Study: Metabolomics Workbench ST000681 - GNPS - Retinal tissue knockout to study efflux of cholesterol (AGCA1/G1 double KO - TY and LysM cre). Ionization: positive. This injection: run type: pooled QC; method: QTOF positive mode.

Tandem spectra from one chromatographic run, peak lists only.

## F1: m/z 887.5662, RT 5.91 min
184.0742 32
627.5367 11
856.5892 100
887.5677 6

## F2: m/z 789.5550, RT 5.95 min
184.0729 25
603.5325 11
604.5384 100
647.5037 6
648.5071 85
731.5981 3
732.5547 29

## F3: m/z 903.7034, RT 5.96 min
603.5380 7
604.5355 72
647.5026 3
648.5038 58
732.5518 2
789.5336 100

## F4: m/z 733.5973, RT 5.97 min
124.9997 3
184.0732 100
185.0759 33
696.4987 3
731.2219 9

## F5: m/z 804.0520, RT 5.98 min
184.0731 13
549.4937 5
571.4692 9
603.5351 5
604.5384 9
605.5419 45
695.4630 14
733.5601 57
736.5909 3
754.5317 100
777.5390 2
794.5742 66

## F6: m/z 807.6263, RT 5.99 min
86.0971 3
124.9996 8
184.0726 100
184.8564 7
184.9630 5
185.0748 36
496.3401 3
497.3434 4
551.3314 3
569.3416 2
624.5048 3
805.0019 25

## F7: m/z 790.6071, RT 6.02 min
184.0728 22
359.0251 4
369.3533 5
404.3872 2
429.0886 3
445.1202 4
603.5359 57
604.5369 4
605.5423 26
649.5170 28
732.5547 100

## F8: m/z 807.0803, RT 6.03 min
86.0971 4
124.9994 9
184.0724 100
184.8559 3
184.9609 4
185.0744 20
496.3396 3
803.9979 3
805.0026 9

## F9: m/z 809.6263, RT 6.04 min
124.9993 3
184.0728 100
185.0758 41
186.0773 26
187.0799 4
806.5745 4
806.9959 8
807.5759 16

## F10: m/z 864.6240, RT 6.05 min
184.0725 9
385.2740 4
645.4860 4
723.5333 100
769.4801 4
806.5687 91
828.5535 11

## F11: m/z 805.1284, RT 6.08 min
146.9826 2
184.0732 15
603.5339 55
621.4823 5
622.4880 18
623.5002 72
651.5287 7
718.5892 2
733.5469 4
733.5789 2
734.5616 44
745.4748 3
746.4780 19
764.5500 44
775.5544 4
782.5676 6
792.5564 100

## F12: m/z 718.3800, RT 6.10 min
86.0974 2
124.9998 6
184.0726 100
184.9610 4
185.0749 30
700.5858 12
716.3060 6

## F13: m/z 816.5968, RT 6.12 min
184.0728 42
627.5335 9
629.5500 2
630.5522 3
631.5564 17
675.5259 7
758.5696 100
782.5706 40
783.5648 6
816.5898 43

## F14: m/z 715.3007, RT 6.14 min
184.0765 4
252.2722 5
264.2671 74
282.2788 8
490.4913 2
502.5024 14
504.5330 3
520.5127 61
538.5293 7
682.5607 100
683.4872 17
700.5102 6
700.5743 40

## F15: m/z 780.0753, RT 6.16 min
124.9998 5
146.9809 4
184.0729 95
478.3284 2
496.3423 4
502.3320 3
575.5060 7
591.5338 12
597.4864 22
625.5101 4
651.5367 22
721.4805 26
722.5612 3
758.5732 100
759.5795 2
763.5406 4

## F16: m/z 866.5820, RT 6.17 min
184.0735 19
597.4895 5
624.5110 4
651.5386 5
671.5026 14
681.5702 4
721.4777 7
724.5452 3
725.5408 30
758.5756 6
765.5316 4
780.5565 48
783.5771 5
795.4991 15
808.5839 100
854.2393 3
854.5713 95
855.2206 3
866.5864 73

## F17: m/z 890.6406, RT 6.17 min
184.0727 19
681.5724 3
725.5446 14
765.5326 3
780.5550 8
795.5013 2
808.5858 46
832.5883 100
854.5642 19
866.5871 34
890.6414 29

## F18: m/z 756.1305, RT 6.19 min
184.0725 23
362.2436 3
364.2642 5
383.2586 14
385.2785 3
549.4926 29
605.5002 4
690.5418 100
746.5428 68

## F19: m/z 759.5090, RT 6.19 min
86.0971 3
124.9992 6
184.0722 100
184.9601 5
185.0746 36
496.3394 2
497.3405 3
549.4896 2
576.5045 2
690.5436 7
746.5519 4
756.5523 2
757.1559 16

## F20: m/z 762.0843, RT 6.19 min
124.9996 3
184.0727 100
185.0759 21
186.0789 3
759.5758 98

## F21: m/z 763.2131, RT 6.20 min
184.0721 55
185.0759 10
186.0772 7
577.5162 4
578.5166 4
623.5011 22
759.5715 100
761.5822 25

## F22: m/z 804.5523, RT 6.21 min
184.0731 35
185.0758 6
621.4846 6
745.4788 5
783.5758 100
804.5522 47

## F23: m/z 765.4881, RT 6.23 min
239.2360 2
313.2739 4
314.2781 3
354.2794 3
355.2840 3
385.2737 2
386.2782 2
579.5357 2
580.5393 10
622.5241 4
623.5048 54
624.5070 100
625.5521 2
625.9480 3
626.1426 8
626.5219 4
763.0859 3

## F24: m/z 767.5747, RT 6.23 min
580.5407 2
623.5084 8
624.5087 100
625.5115 12
626.5143 62
765.5228 2

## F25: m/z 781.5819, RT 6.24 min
184.0731 26
598.4880 3
623.5018 23
624.5103 15
625.5132 8
626.5155 40
652.5409 4
720.5582 9
722.4803 5
767.5310 48
778.5215 6
778.5948 100

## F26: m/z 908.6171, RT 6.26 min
184.0732 16
723.5352 1
858.6042 15
905.7212 1
908.6176 100

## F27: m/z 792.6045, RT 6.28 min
184.0734 3
649.5212 12
650.5252 19
651.5262 100
748.5522 6

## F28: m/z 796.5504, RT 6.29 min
184.0728 7
361.2738 8
649.5175 10
650.5209 15
651.5276 100
792.5521 32

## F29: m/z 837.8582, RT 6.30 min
184.0733 20
651.5344 4
652.5385 38
653.5469 30
820.5869 100

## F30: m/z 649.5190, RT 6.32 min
579.5347 100
594.5574 10
649.5182 42

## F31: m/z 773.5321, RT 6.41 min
184.0730 100
185.0768 9
195.0019 3
583.5461 2
713.4532 6
714.4510 5

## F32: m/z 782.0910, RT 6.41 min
184.0729 50
772.5859 45
773.5190 8
773.5878 100

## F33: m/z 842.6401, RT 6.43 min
184.0736 22
655.5728 5
656.5715 7
657.5725 42
701.5512 20
784.5869 100

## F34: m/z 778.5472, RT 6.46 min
184.0733 8
339.2896 6
579.5348 32
625.5203 47
637.5189 100
766.5649 38
778.5389 89

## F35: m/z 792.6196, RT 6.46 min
184.0732 26
579.5352 5
607.5511 3
637.5187 18
651.5317 36
734.5686 100
778.5386 13

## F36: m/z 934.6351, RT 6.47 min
184.0730 12
631.5587 3
675.5357 100
734.5728 6
792.5905 4
816.5562 76
934.6288 77

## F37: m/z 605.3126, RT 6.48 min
117.0106 15
235.2809 1
235.7292 1
399.1439 1
575.3061 33
575.3528 2
605.3163 100

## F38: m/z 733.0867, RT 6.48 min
124.9994 2
184.0730 100
185.0760 19
186.0775 3
714.6011 3

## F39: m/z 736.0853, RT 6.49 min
86.0973 3
124.9996 5
184.0727 100
185.0755 38
186.0771 14
732.6125 9
733.2277 2
733.6148 8
734.2299 5

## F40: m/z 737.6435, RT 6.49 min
124.9996 3
184.0730 100
185.0760 41
186.0774 29
187.0801 4
735.2303 5
735.5760 9
